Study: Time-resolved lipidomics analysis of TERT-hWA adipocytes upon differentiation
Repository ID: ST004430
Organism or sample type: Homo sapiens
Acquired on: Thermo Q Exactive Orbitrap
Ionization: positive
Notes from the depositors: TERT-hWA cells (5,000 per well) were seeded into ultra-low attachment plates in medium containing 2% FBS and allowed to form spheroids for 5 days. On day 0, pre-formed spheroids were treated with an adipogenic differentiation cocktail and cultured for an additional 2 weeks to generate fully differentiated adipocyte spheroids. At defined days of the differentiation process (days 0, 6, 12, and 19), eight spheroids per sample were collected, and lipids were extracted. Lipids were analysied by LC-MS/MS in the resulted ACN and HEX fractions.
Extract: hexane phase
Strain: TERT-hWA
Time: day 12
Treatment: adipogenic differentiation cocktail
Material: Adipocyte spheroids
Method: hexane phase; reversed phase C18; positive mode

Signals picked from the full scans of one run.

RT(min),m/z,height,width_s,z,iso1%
6.06,693.4915,5.2e4,19,-,-
6.06,587.3716,3.8e4,11,-,-
6.06,251.1278,3.4e4,276,-,-
6.06,504.3914,2.8e4,19,-,-
6.10,702.2141,4.1e5,13,1,68
6.10,560.4233,2.8e5,57,1,37
6.10,519.3602,1.7e5,57,1,34
6.10,546.4076,1.4e5,57,-,-
6.10,532.3922,1.2e5,54,1,35
6.10,364.3574,8.2e4,11,-,-
6.10,731.2465,5.4e4,11,-,-
6.10,354.3366,2.7e4,35,-,-
6.10,429.2613,2.7e4,53,-,-
6.15,497.2587,2.4e5,48,1,33
6.15,967.5916,1.0e5,19,1,62
6.15,522.3115,8.5e4,51,1,35
6.15,990.6677,8.0e4,16,1,59
6.15,730.2454,7.2e4,11,-,-
6.15,323.1902,2.4e4,22,-,-
6.19,983.5655,2.4e5,21,1,62
6.19,962.6348,1.6e5,19,1,63
6.19,831.5750,4.8e4,59,-,-
6.19,316.2485,3.6e4,69,-,-
6.19,334.2226,3.2e4,46,-,-
6.19,381.3192,3.1e4,32,-,-
6.19,262.2531,2.9e4,27,-,-
6.24,476.3522,1.9e5,8,-,-
6.24,271.1155,2.9e4,105,-,-
6.24,317.8858,2.5e4,35,-,-
6.28,521.2696,6.3e4,13,-,-
6.28,482.3247,4.4e4,45,-,-
6.28,677.4394,4.0e4,27,-,-
6.28,622.3901,3.7e4,11,-,-
6.28,429.8437,3.4e4,51,-,-
6.28,682.5255,3.2e4,32,-,-
6.33,661.4657,1.7e5,27,1,39
6.33,578.4219,5.0e4,16,-,-
6.33,687.4812,3.3e4,29,-,-
6.33,640.5361,3.1e4,11,-,-
6.37,656.5101,1.4e5,24,1,47
6.37,684.5405,9.7e4,19,1,49
6.37,282.2280,4.0e4,516,-,-
6.37,822.4822,4.0e4,11,-,-
6.37,579.4251,3.3e4,16,-,-
6.37,426.4313,2.4e4,19,-,-
6.41,368.4254,2.3e5,72,1,27
6.41,324.3264,1.2e5,11,-,-
6.41,377.3264,3.2e4,43,-,-
6.41,288.2536,2.8e4,38,-,-
6.41,375.0667,2.7e4,78,-,-
6.46,458.2755,1.3e5,43,-,-
6.46,596.5103,4.4e4,16,-,-
6.46,345.3367,4.1e4,27,-,-
6.46,284.2223,3.1e4,56,-,-
6.46,399.1783,2.6e4,45,-,-
6.46,346.0096,2.5e4,37,-,-
6.50,472.3190,2.8e5,11,1,32
6.50,590.4336,2.4e5,8,-,-
6.50,541.2849,2.3e5,8,-,-
6.50,576.4183,2.0e5,8,-,-
6.50,534.3717,1.3e5,8,-,-
6.50,369.2427,1.2e5,11,-,-
6.50,495.3952,1.0e5,11,-,-
6.50,562.8185,4.8e4,336,-,-
6.50,335.2213,3.2e4,32,-,-
6.50,497.8312,3.2e4,21,-,-
6.50,537.1672,2.7e4,24,-,-
6.50,328.2484,2.6e4,16,-,-
6.50,266.1389,2.6e4,40,-,-
6.55,604.4004,3.3e5,8,-,-
6.55,632.4313,1.7e5,11,-,-
6.55,721.5235,3.5e4,19,-,-
6.55,316.2848,2.7e4,35,-,-
6.59,634.4475,4.2e5,11,1,39
6.59,381.2792,1.3e5,11,-,-
6.59,606.4158,1.2e5,11,-,-
6.59,589.3897,1.1e5,11,-,-
6.59,552.4837,5.7e4,19,-,-
6.59,399.3475,4.0e4,48,-,-
6.59,431.3165,3.6e4,24,-,-
6.59,476.3735,3.5e4,21,-,-
6.59,535.3997,3.3e4,48,-,-
6.59,252.9974,2.6e4,37,-,-
6.64,326.3420,1.5e5,56,-,-
6.64,442.3897,8.5e4,11,-,-
6.64,397.3315,8.0e4,11,-,-
6.64,376.0603,7.4e4,518,-,-
6.64,422.3428,5.6e4,11,-,-
6.68,404.3315,1.3e5,11,1,37
6.68,528.7711,2.8e4,56,-,-
6.72,280.0971,2.7e4,67,-,-
6.77,493.3505,9.8e4,32,1,37
6.77,508.4575,7.8e4,16,-,-
6.77,462.1470,4.4e4,78,-,-
6.77,380.2799,3.1e4,64,-,-
6.77,498.8287,3.0e4,21,-,-
6.77,496.3408,2.6e4,19,-,-
6.77,371.4000,2.3e4,24,-,-
6.77,283.1903,2.3e4,16,-,-
6.77,371.8851,2.2e4,24,-,-
6.81,471.2877,4.0e5,27,1,33
6.81,572.4529,1.4e5,16,1,37
6.81,577.4077,1.3e5,16,1,38
6.81,600.4866,1.1e5,16,-,-
6.81,290.1963,4.5e4,282,-,-
6.81,318.1913,4.0e4,389,-,-
6.81,593.3824,3.6e4,11,-,-
6.86,618.4524,3.2e5,13,1,43
6.86,517.3319,8.6e4,13,-,-
6.86,359.2542,6.4e4,478,-,-
6.86,439.8722,2.9e4,24,-,-
6.90,573.3947,3.9e5,11,-,-
6.90,488.3952,1.4e5,37,1,32
6.90,513.3223,6.0e4,11,-,-
6.95,914.4317,2.1e5,11,1,62
6.95,516.4267,1.5e5,32,1,27
6.95,891.3556,1.2e5,11,-,-
6.95,886.4007,1.0e5,11,-,-
6.95,464.4314,9.0e4,19,-,-
6.95,684.5410,4.7e4,16,-,-
6.95,509.3252,4.6e4,27,-,-
6.95,458.4206,3.2e4,24,-,-
6.95,256.8507,3.0e4,22,-,-
6.95,362.2168,2.6e4,19,-,-
6.95,406.7850,2.5e4,32,-,-
6.99,580.2285,9.3e4,27,1,53
6.99,470.8125,5.8e4,381,-,-
6.99,689.4975,5.4e4,30,-,-
6.99,327.3454,3.6e4,51,-,-
6.99,371.1013,3.5e4,32,-,-
6.99,304.2121,2.9e4,83,-,-
6.99,483.2887,2.7e4,11,-,-
7.04,612.1639,1.8e5,19,1,56
7.04,490.3894,1.2e5,29,1,33
7.04,467.3139,9.3e4,29,-,-
7.04,366.2641,2.8e4,24,-,-
7.04,407.3344,2.6e4,45,-,-
7.08,776.2329,3.1e5,13,1,72
7.08,445.3317,1.1e5,30,1,31
7.08,1187.6805,6.8e4,11,-,-
7.08,1166.7461,6.3e4,13,-,-
7.08,302.2328,3.1e4,80,-,-
7.08,460.7832,2.6e4,13,-,-
7.13,1159.6863,1.4e5,11,1,73
7.13,687.4155,1.3e5,11,-,-
7.13,420.4053,1.3e5,19,-,-
7.13,1143.7122,5.9e4,11,1,81
7.13,448.4002,4.8e4,38,-,-
7.13,259.1231,2.9e4,24,-,-
7.17,367.2268,1.5e5,11,-,-
7.17,1138.7566,9.3e4,13,1,88
7.17,564.3671,7.4e4,16,-,-
7.17,269.1749,3.7e4,263,-,-
7.17,283.1754,2.5e4,22,-,-
7.22,432.3265,2.3e5,11,-,-
7.22,494.8305,5.9e4,389,-,-
7.22,901.6523,5.0e4,19,1,73
7.22,672.7781,4.1e4,306,-,-
7.26,510.3560,2.8e5,40,1,34
7.26,536.4531,3.0e4,14,-,-
7.26,541.4511,2.9e4,118,-,-
7.26,422.2903,2.7e4,40,-,-
7.26,303.2896,2.7e4,65,-,-
7.31,520.4367,3.4e5,40,-,-
7.31,931.6434,1.2e5,19,1,80
7.31,447.3219,1.2e5,21,-,-
7.31,492.3759,9.3e4,24,-,-
7.31,469.3021,7.4e4,38,-,-
7.31,537.3175,5.9e4,32,-,-
7.31,334.8372,5.5e4,430,-,-
7.31,492.4636,5.3e4,24,-,-
7.31,534.4162,5.0e4,35,-,-
7.31,393.2875,4.4e4,112,-,-
7.31,911.7170,4.1e4,14,-,-
7.31,529.3877,3.6e4,11,-,-
7.31,307.8570,3.6e4,306,-,-
7.31,294.1918,3.5e4,279,-,-
7.31,286.2744,3.5e4,279,-,-
7.31,492.4540,3.2e4,14,-,-
7.31,482.8562,2.9e4,24,-,-
7.31,280.0971,2.8e4,183,-,-
7.31,278.2693,2.7e4,59,-,-
7.31,421.8890,2.7e4,56,-,-
7.35,366.3732,2.4e5,11,-,-
7.35,859.6063,1.7e5,38,1,63
7.35,694.4601,1.7e5,8,-,-
7.35,289.1800,8.9e4,32,-,-
7.35,276.8787,5.6e4,459,-,-
7.35,887.6381,4.5e4,16,-,-
7.35,349.2373,4.3e4,30,-,-
7.35,603.4241,3.8e4,32,-,-
7.35,436.8580,3.2e4,86,-,-
7.35,740.7659,3.1e4,196,-,-
7.40,376.3789,9.1e4,22,-,-
7.40,447.3734,8.9e4,38,-,-
7.40,492.4353,6.9e4,38,-,-
7.40,469.3572,5.2e4,21,-,-
7.40,271.2271,4.1e4,273,-,-
7.40,630.8056,3.8e4,198,-,-
7.40,404.4098,3.5e4,19,-,-
7.40,283.9732,2.9e4,27,-,-
7.40,288.2535,2.9e4,78,-,-
7.44,571.3787,3.9e5,11,1,37
7.44,515.3164,3.5e5,11,-,-
7.44,593.3608,2.4e5,8,-,-
7.44,526.3052,1.3e5,11,-,-
7.44,420.2903,1.1e5,11,-,-
7.44,459.2539,8.5e4,11,-,-
7.44,274.8816,8.4e4,841,-,-
7.44,538.8003,5.6e4,325,-,-
7.44,608.4160,4.3e4,32,-,-
7.44,429.8440,3.8e4,204,-,-
7.44,552.7889,2.9e4,38,-,-
7.48,525.3005,2.3e5,11,-,-
7.48,469.3645,9.0e4,40,1,37
7.48,536.8033,5.7e4,370,-,-
7.48,251.1638,3.6e4,188,-,-
7.48,484.8016,3.2e4,215,-,-
7.48,270.9778,2.9e4,62,-,-
7.48,269.1364,2.7e4,62,-,-
7.53,444.4054,1.8e5,27,1,34
7.53,421.3100,1.4e5,11,-,-
7.58,472.4373,2.3e5,24,1,30
7.58,427.3793,1.2e5,24,-,-
7.58,724.5068,8.1e4,13,-,-
7.58,406.7850,3.1e4,21,-,-
7.58,504.4039,3.1e4,19,-,-
7.58,316.2483,2.6e4,19,-,-
7.62,649.4022,1.7e5,11,-,-
7.62,340.3575,1.5e5,13,-,-
7.62,521.4402,1.1e5,40,-,-
7.62,493.3707,5.9e4,35,-,-
7.62,606.7877,4.5e4,336,-,-
7.62,404.3012,3.8e4,77,-,-
7.62,256.8507,3.6e4,54,-,-
7.62,368.2644,2.8e4,21,-,-
7.62,281.1651,2.5e4,27,-,-
7.66,534.4522,3.3e5,40,1,33
7.66,929.6847,2.2e5,16,1,56
7.66,307.1904,1.7e5,13,-,-
7.66,300.8956,1.4e5,631,-,-
7.66,358.8542,9.8e4,454,-,-
7.66,893.6857,5.8e4,21,-,-
7.66,442.3898,3.9e4,27,-,-
7.66,524.3724,3.6e4,13,-,-
7.66,258.1704,3.4e4,193,-,-
7.66,283.1905,3.4e4,161,-,-
7.66,276.2172,3.3e4,209,-,-
7.66,284.2224,3.1e4,177,-,-
7.66,324.2747,3.1e4,24,-,-
7.66,365.3451,2.8e4,16,-,-
7.71,426.3134,1.4e5,8,-,-
7.71,605.4398,5.9e4,27,-,-
7.71,392.7960,3.3e4,96,-,-
7.71,820.7785,3.2e4,110,-,-
7.71,381.3415,3.1e4,105,-,-
7.71,287.1546,2.9e4,107,-,-
7.75,562.4839,6.8e4,35,1,36
7.75,572.8482,3.7e4,247,-,-
7.80,436.8710,8.4e4,585,-,-
7.84,471.4244,2.0e5,35,-,-
7.84,463.3192,1.2e5,38,1,31
7.84,448.4364,6.3e4,24,-,-
7.84,498.8286,2.5e4,43,-,-
7.89,432.3006,2.9e5,13,1,33
7.89,318.2280,3.5e4,158,-,-
7.89,436.4003,2.9e4,72,-,-
7.89,281.2109,2.7e4,24,-,-
7.89,537.1669,2.4e4,35,-,-
7.93,513.3009,1.5e5,13,-,-
7.93,461.3067,1.2e5,13,1,33
7.93,558.3589,1.0e5,8,-,-
7.93,295.2120,3.3e4,172,-,-
7.93,283.2260,2.8e4,16,-,-
7.93,350.8225,2.7e4,24,-,-
7.98,648.1946,6.1e4,21,1,58
8.02,592.5521,5.2e4,16,-,-
8.02,285.2427,2.6e4,51,-,-
8.02,311.1470,2.4e4,45,-,-
8.02,519.3607,2.1e4,21,-,-
8.07,694.4606,2.9e5,13,1,45
8.07,516.4269,2.7e5,21,1,32
8.07,850.2523,2.1e5,11,1,82
8.07,722.4918,2.0e5,11,1,48
8.07,521.3822,1.9e5,21,1,32
8.07,544.4581,1.7e5,21,1,30
8.07,537.3563,7.9e4,21,-,-
8.07,304.2123,2.6e4,37,-,-
8.11,616.4375,4.3e4,21,-,-
8.11,414.8681,2.6e4,27,-,-
8.11,405.3344,2.4e4,21,-,-
8.11,319.2847,2.4e4,27,-,-
8.16,686.1830,1.3e5,13,1,68
8.16,393.3395,1.1e5,21,-,-
8.16,462.1474,6.3e4,80,-,-
8.16,452.3372,2.6e4,56,-,-
8.20,490.3933,2.3e5,19,1,29
8.20,467.3174,2.1e5,19,1,27
8.20,497.3611,1.7e5,32,1,35
8.20,654.2479,8.8e4,19,1,56
8.20,445.3351,4.8e4,19,-,-
8.20,483.2914,4.3e4,19,-,-
8.24,475.3791,1.7e5,32,1,34
8.29,513.3365,3.8e4,29,-,-
8.29,356.3529,2.5e4,11,-,-
8.29,316.2851,2.4e4,21,-,-
8.29,528.7715,2.2e4,11,-,-
8.33,585.3576,6.7e4,19,1,56
8.33,578.3741,3.4e4,11,-,-
8.38,547.3793,2.6e5,11,1,32
8.38,569.3637,2.0e5,13,1,40
8.38,592.4368,1.7e5,11,1,49
8.38,513.3012,1.2e5,11,-,-
8.38,558.3590,8.6e4,11,-,-
8.38,535.2829,6.8e4,11,-,-
8.38,332.3315,6.4e4,21,-,-
8.38,362.2172,2.2e4,21,-,-
8.42,569.3856,1.7e5,16,1,29
8.42,564.4301,1.2e5,16,-,-
8.42,724.5075,1.1e5,19,1,47
8.42,592.4614,6.5e4,19,-,-
8.42,696.4757,4.4e4,13,-,-
8.42,316.2486,2.8e4,51,-,-
8.42,317.8860,2.1e4,32,-,-
8.46,679.4499,6.0e4,13,-,-
8.46,777.8127,2.6e4,35,-,-
8.46,310.2011,2.1e4,27,-,-
8.51,507.8597,2.5e4,27,-,-
8.55,548.5257,5.8e4,16,-,-
8.55,461.3063,5.5e4,11,-,-
8.55,334.2228,3.4e4,180,-,-
8.55,278.2694,2.7e4,110,-,-
8.55,328.2486,2.5e4,29,-,-
8.60,394.4047,7.6e4,11,-,-
8.60,359.8591,4.2e4,387,-,-
8.60,371.8850,2.8e4,96,-,-
8.64,608.4688,2.2e5,13,1,41
8.64,506.4007,1.6e5,13,-,-
8.64,404.4105,4.3e4,24,-,-
8.64,640.8346,2.6e4,43,-,-
8.64,458.4213,2.3e4,19,-,-
8.69,1194.8207,2.4e5,11,1,89
8.69,544.8945,2.6e4,19,-,-
8.69,369.4292,2.4e4,21,-,-
8.69,466.8775,2.3e4,13,-,-
8.69,414.8681,2.3e4,21,-,-
8.73,281.1653,2.6e4,56,-,-
8.77,609.3961,8.4e4,11,-,-
8.77,383.3317,7.4e4,16,-,-
8.77,489.3950,4.2e4,32,-,-
8.77,511.3772,4.0e4,35,-,-
8.77,288.1808,3.6e4,276,-,-
8.77,391.1078,3.3e4,110,-,-
8.77,526.5325,2.7e4,16,-,-
8.77,698.7931,2.2e4,35,-,-
8.82,422.3428,2.0e5,13,1,33
8.82,662.4795,7.4e4,11,-,-
8.82,481.4736,4.8e4,21,-,-
8.82,431.2381,3.0e4,16,-,-
8.82,267.2322,2.1e4,37,-,-
8.86,631.4726,4.1e4,11,-,-
8.86,699.7975,2.5e4,46,-,-
8.86,294.2281,2.2e4,16,-,-
8.91,499.2900,4.5e4,16,-,-
8.91,422.2905,3.4e4,174,-,-
8.91,350.8226,2.5e4,27,-,-
8.95,305.2526,3.2e4,166,-,-
8.95,288.2538,2.4e4,21,-,-
8.95,601.4722,2.1e4,43,-,-
9.00,615.4879,3.3e4,166,-,-
9.00,497.2589,3.1e4,99,-,-
9.00,253.1423,2.4e4,11,-,-
9.00,314.3057,2.3e4,24,-,-
9.05,924.2720,1.6e5,11,1,85
9.05,385.2354,2.9e4,161,-,-
9.09,624.4187,1.2e5,11,1,43
9.09,691.4864,2.7e4,11,-,-
9.14,652.4502,2.9e5,14,1,42
9.14,713.4573,1.7e5,41,1,57
9.14,607.3921,1.2e5,11,-,-
9.14,629.3732,1.0e5,14,-,-
9.14,257.1000,2.7e4,94,-,-
9.14,304.2124,2.6e4,33,-,-
9.14,266.1392,2.3e4,22,-,-
9.14,324.2019,2.2e4,14,-,-
9.18,586.4247,2.2e5,8,1,44
9.18,614.4576,1.7e5,11,1,47
9.18,504.4997,7.2e4,19,-,-
9.18,252.9975,2.9e4,201,-,-
9.18,964.7870,2.1e4,16,-,-
9.23,533.4186,2.2e5,14,1,32
9.23,631.4969,1.8e5,14,-,-
9.23,586.4410,1.1e5,8,-,-
9.23,528.4631,8.9e4,14,-,-
9.23,346.3473,3.0e4,14,-,-
9.27,575.4082,2.9e5,11,1,40
9.27,582.5102,1.4e5,11,-,-
9.27,337.2351,3.6e4,134,-,-
9.27,548.4685,3.5e4,35,-,-
9.27,260.1496,2.6e4,17,-,-
